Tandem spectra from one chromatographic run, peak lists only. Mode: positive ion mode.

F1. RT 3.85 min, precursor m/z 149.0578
80.995: 4
105.032: 13
131.061: 6
131.096: 5
131.975: 5
149.060: 100

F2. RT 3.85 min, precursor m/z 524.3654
125.000: 11
152.003: 6
184.073: 100
186.088: 8
221.139: 6
232.199: 7
437.258: 7
470.856: 7
494.309: 9
524.369: 43

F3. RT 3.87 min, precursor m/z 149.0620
91.054: 5
105.033: 24
125.957: 3
130.078: 5
133.066: 3
149.060: 100

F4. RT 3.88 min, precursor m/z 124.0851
83.061: 4
84.957: 5
90.937: 4
96.047: 3
122.064: 3
124.088: 100

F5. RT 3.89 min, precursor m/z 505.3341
83.090: 8
127.004: 7
184.072: 8
190.010: 7
210.906: 7
242.933: 9
270.259: 9
278.982: 9
461.264: 10
505.333: 100

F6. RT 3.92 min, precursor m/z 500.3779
117.091: 95
162.114: 64
175.134: 61
184.073: 59
257.051: 51
313.281: 76
408.423: 51
483.353: 100
497.347: 92
498.349: 49

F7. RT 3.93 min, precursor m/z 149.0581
91.053: 11
105.035: 19
106.035: 3
122.070: 6
130.048: 3
132.098: 5
149.059: 100

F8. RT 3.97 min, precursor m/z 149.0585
105.034: 27
106.036: 3
107.051: 3
125.964: 2
149.059: 100

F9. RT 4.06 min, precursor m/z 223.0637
99.042: 50
122.061: 52
162.106: 37
182.959: 44
190.993: 46
192.981: 38
199.983: 44
209.011: 100
223.064: 77

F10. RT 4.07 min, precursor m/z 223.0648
121.102: 18
131.136: 20
156.979: 19
159.052: 33
163.089: 31
177.957: 27
191.009: 37
200.975: 27
207.038: 31
223.064: 100

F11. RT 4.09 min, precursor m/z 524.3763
104.107: 9
125.001: 4
184.049: 8
184.074: 100
185.078: 6
340.716: 6
342.312: 7
351.226: 6
522.352: 8
524.370: 33

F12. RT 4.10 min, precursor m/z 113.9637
90.949: 53
100.945: 9
108.958: 26
113.963: 100

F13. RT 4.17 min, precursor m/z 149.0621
98.996: 4
105.032: 9
107.084: 5
149.060: 100

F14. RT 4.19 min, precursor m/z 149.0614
105.036: 10
106.035: 3
108.914: 4
134.994: 4
149.059: 100

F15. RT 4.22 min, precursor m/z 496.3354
86.097: 9
105.111: 6
125.001: 17
145.098: 8
184.075: 100
185.070: 9
287.042: 6
293.322: 6
313.268: 7
493.196: 6

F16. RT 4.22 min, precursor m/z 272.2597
102.093: 52
107.088: 72
125.084: 43
144.102: 42
168.037: 52
230.997: 47
242.154: 40
243.008: 52
254.245: 100
267.059: 45

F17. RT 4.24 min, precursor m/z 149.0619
95.045: 5
96.899: 6
105.032: 19
149.060: 100

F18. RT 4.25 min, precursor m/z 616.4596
212.915: 43
245.937: 100
246.922: 61
247.932: 72
287.950: 64
331.953: 47
351.962: 43
393.971: 42
413.977: 52
540.008: 81

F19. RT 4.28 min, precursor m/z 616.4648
243.942: 55
245.935: 63
247.934: 63
287.948: 52
331.953: 51
393.969: 60
413.974: 55
475.993: 64
477.986: 76
540.009: 100

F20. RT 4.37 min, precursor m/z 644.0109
128.958: 10
144.077: 12
150.066: 13
184.077: 15
286.944: 10
290.162: 12
310.672: 11
506.999: 9
610.675: 12
644.016: 100

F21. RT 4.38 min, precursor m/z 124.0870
113.961: 7
124.086: 100

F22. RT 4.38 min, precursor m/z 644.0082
127.036: 7
144.080: 7
220.042: 18
239.158: 9
471.881: 8
547.075: 8
602.050: 8
641.338: 9
642.160: 8
644.015: 100

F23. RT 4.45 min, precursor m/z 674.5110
102.069: 45
177.097: 50
243.101: 50
281.059: 46
314.273: 45
365.153: 100
543.778: 49
572.245: 48
660.426: 45
674.509: 58

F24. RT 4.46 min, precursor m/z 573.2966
155.011: 10
207.786: 9
210.977: 11
228.913: 7
251.094: 9
264.160: 8
313.274: 100
314.275: 21
315.277: 10
555.287: 15

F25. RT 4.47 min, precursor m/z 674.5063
104.944: 18
117.092: 58
175.129: 43
207.213: 21
233.174: 20
256.091: 18
347.185: 17
365.140: 44
657.471: 24
674.510: 100

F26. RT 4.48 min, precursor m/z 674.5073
177.121: 33
233.172: 39
304.086: 40
349.257: 32
365.126: 28
408.208: 28
409.191: 37
538.514: 40
657.476: 63
674.509: 100

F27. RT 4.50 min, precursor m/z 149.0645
77.038: 29
90.904: 19
105.034: 100

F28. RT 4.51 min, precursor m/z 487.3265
110.072: 8
162.113: 13
239.245: 8
268.127: 8
313.276: 11
327.126: 7
337.128: 7
485.268: 20
485.326: 7
487.326: 100

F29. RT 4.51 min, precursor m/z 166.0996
84.960: 6
95.050: 10
105.036: 6
111.091: 8
124.086: 100
125.082: 9
125.988: 5
126.015: 6
166.097: 57

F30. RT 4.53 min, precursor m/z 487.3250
99.079: 6
109.101: 7
162.118: 16
299.253: 7
313.269: 9
484.373: 8
485.221: 8
485.268: 7
485.346: 7
487.324: 100

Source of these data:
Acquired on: impact
Study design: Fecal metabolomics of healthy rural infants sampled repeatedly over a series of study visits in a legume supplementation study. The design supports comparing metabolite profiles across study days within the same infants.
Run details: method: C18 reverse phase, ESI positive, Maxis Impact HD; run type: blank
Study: Malawi Legume Study
Repository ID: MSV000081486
